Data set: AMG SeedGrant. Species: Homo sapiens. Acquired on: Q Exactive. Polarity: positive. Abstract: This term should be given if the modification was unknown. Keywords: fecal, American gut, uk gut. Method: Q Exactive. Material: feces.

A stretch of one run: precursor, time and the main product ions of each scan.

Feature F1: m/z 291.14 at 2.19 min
moz <- c(291.1407, 259.1147, 273.0943, 86.0968)
relInt <- c(100, 21, 4, 2)

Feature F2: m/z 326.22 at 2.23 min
moz <- c(326.2165, 237.0571, 87.0446, 175.0961, 263.1507, 308.0282, 195.1231, 91.9750, 280.7378, 207.8059, 103.9127, 113.8493)
relInt <- c(100, 36, 19, 18, 7, 6, 5, 4, 4, 4, 4, 4)

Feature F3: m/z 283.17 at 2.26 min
moz <- c(89.0602, 133.0859, 177.1120, 195.1223, 239.1491, 107.0704, 87.0447, 115.0757, 151.0963, 260.0022)
relInt <- c(100, 69, 22, 4, 3, 2, 2, 2, 2, 2)

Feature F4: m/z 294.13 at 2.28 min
moz <- c(248.1279, 294.1327, 230.1175, 276.1210, 120.0808, 170.0956, 166.0857, 212.1064, 236.0909)
relInt <- c(100, 90, 41, 10, 9, 7, 6, 5, 5)

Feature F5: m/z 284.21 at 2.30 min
moz <- c(239.1486, 89.0602, 133.0859, 90.0634, 134.0892, 177.1122, 178.1149, 284.2068, 151.0963, 195.1228, 221.1018, 196.1258)
relInt <- c(100, 46, 38, 13, 11, 8, 6, 4, 3, 3, 2, 2)

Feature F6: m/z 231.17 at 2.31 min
moz <- c(231.1699, 86.0969, 132.1020, 185.1646, 115.0869, 129.1024, 210.9217, 184.1391, 118.0861, 192.9095, 116.0708, 195.1505, 100.8624)
relInt <- c(100, 64, 50, 21, 4, 3, 2, 2, 2, 2, 2, 2, 2)

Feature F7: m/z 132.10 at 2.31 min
moz <- c(86.0969, 113.9639, 90.9481, 132.1020, 122.0192, 108.9586, 90.9036, 99.0037)
relInt <- c(100, 22, 13, 9, 6, 3, 3, 3)

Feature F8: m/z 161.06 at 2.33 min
moz <- c(137.9867, 139.0515, 114.9715, 126.0435, 148.0566, 78.9503, 113.0364, 119.0017, 113.9639)
relInt <- c(100, 50, 27, 16, 8, 7, 3, 2, 2)

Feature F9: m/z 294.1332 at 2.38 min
moz <- c(294.1331, 248.1278, 230.1173, 120.0809, 212.1070, 166.0862, 170.0963, 276.1215, 129.0549, 128.0708)
relInt <- c(100, 94, 55, 9, 6, 6, 5, 5, 2, 2)

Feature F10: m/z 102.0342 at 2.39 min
moz <- c(79.0184, 88.0236, 97.0079, 78.9976, 90.0011, 91.0014, 85.0291, 84.0448, 85.0654)
relInt <- c(100, 66, 51, 10, 5, 4, 4, 4, 3)

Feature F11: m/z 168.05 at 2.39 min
moz <- c(139.0515, 126.0438, 146.0410, 148.0567, 116.9663, 139.9821, 155.0466, 113.0359, 117.0383, 144.9613, 133.0331, 104.0310, 163.0272)
relInt <- c(100, 43, 25, 18, 18, 16, 12, 7, 6, 5, 4, 4, 4)

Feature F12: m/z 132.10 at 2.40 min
moz <- c(86.0969, 113.9639, 90.9480, 122.0194, 132.1021, 90.9038, 108.9585)
relInt <- c(100, 21, 13, 8, 5, 3, 3)
